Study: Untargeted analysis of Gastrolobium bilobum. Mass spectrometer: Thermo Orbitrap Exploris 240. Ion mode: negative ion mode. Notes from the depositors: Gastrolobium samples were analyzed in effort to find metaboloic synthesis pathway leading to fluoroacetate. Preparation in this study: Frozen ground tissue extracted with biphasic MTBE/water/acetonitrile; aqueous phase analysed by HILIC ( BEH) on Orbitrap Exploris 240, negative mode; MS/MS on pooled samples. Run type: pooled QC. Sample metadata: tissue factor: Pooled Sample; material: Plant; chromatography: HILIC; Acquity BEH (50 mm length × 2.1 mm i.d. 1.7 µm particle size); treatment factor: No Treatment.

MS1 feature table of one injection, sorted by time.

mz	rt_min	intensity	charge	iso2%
418.889	2.49	1.7e5	-	-
285.909	2.49	1.6e5	-	-
182.997	2.49	1.3e5	-	-
386.939	2.49	1.2e5	-	-
372.896	2.49	1.1e5	-	-
303.912	2.49	1.0e5	-	-
419.891	2.49	8.3e4	-	-
162.893	2.49	6.9e4	-	-
288.936	2.49	6.8e4	-	-
420.888	2.49	5.9e4	-	-
156.895	2.49	5.4e4	-	-
235.926	2.49	4.0e5	-	-
239.903	2.49	6.8e4	-	-
225.897	2.49	1.2e5	-	-
187.861	2.49	2.0e5	-	-
189.858	2.49	1.0e5	-	-
66.010	2.49	1.0e5	-	-
310.865	2.49	7.4e4	-	-
214.880	2.49	5.8e4	-	-
112.937	2.50	1.8e5	-	-
133.014	2.50	1.7e5	-	-
254.894	2.50	2.1e5	-	-
346.978	2.50	2.1e5	-	-
314.864	2.50	2.1e5	-	-
98.964	2.50	1.3e5	-	-
196.856	2.50	9.1e4	-	-
210.940	2.50	9.0e4	-	-
260.950	2.50	7.9e4	-	-
164.935	2.50	5.6e4	-	-
297.985	2.50	5.6e4	-	-
289.024	2.50	4.4e5	-	-
187.942	2.50	3.4e5	-	-
232.931	2.50	3.1e5	1	-
346.814	2.50	3.1e5	-	-
176.917	2.50	2.9e5	-	-
237.888	2.50	2.5e5	-	-
216.909	2.50	2.2e5	-	-
97.959	2.50	1.6e5	-	-
229.937	2.50	1.3e5	-	-
198.927	2.50	1.1e5	-	-
288.987	2.50	1.0e5	-	-
314.877	2.50	1.0e5	-	-
233.930	2.50	9.9e4	-	-
262.902	2.50	9.2e4	-	-
294.852	2.50	8.3e4	-	-
164.947	2.50	6.2e4	-	-
136.863	2.51	3.8e5	-	-
191.020	2.51	3.0e5	-	-
227.058	2.51	1.3e5	-	-
239.851	2.51	7.6e4	-	-
176.934	2.51	7.5e4	-	-
200.986	2.51	7.0e4	-	-
238.850	2.51	6.1e4	-	-
320.828	2.51	5.3e5	-	-
314.829	2.51	3.8e5	-	-
317.828	2.51	3.6e5	-	-
318.827	2.51	3.2e5	-	-
319.828	2.51	2.5e5	-	-
322.830	2.51	2.3e5	-	-
196.885	2.51	2.1e5	-	-
218.965	2.51	2.1e5	-	-
93.021	2.51	1.9e5	-	-
316.827	2.51	1.4e5	-	-
242.850	2.51	9.7e4	-	-
220.962	2.51	9.6e4	-	-
264.872	2.51	9.7e4	-	-
162.839	2.51	1.8e5	-	-
342.815	2.51	9.2e4	-	-
187.861	2.52	2.7e5	-	-
160.842	2.52	1.4e5	-	-
189.858	2.52	1.6e5	-	-
159.887	2.52	1.0e5	-	-
240.871	2.52	6.4e4	-	-
304.909	2.52	3.9e5	-	-
199.887	2.53	2.0e5	-	-
100.904	2.53	5.5e4	-	-
214.880	2.53	1.3e5	-	-
190.888	2.53	1.0e5	-	-
227.054	2.53	5.6e4	-	-
272.959	2.53	9.3e4	-	-
197.890	2.53	5.8e5	-	-
321.899	2.53	7.5e4	-	-
207.919	2.54	5.4e5	-	-
229.006	2.54	7.6e4	-	-
336.859	2.54	6.6e5	-	-
224.909	2.54	1.9e5	-	-
163.929	2.54	1.5e5	-	-
328.827	2.54	1.1e5	-	-
226.966	2.54	1.0e5	-	-
229.009	2.54	8.5e4	-	-
153.900	2.54	1.3e5	-	-
294.880	2.54	1.0e5	-	-
184.890	2.54	5.7e4	-	-
306.907	2.55	8.4e4	-	-
354.891	2.55	7.4e4	-	-
192.060	2.55	5.6e4	-	-
338.859	2.55	7.6e4	-	-
334.863	2.55	1.0e5	-	-
191.932	2.55	9.2e4	-	-
305.910	2.55	8.2e4	-	-
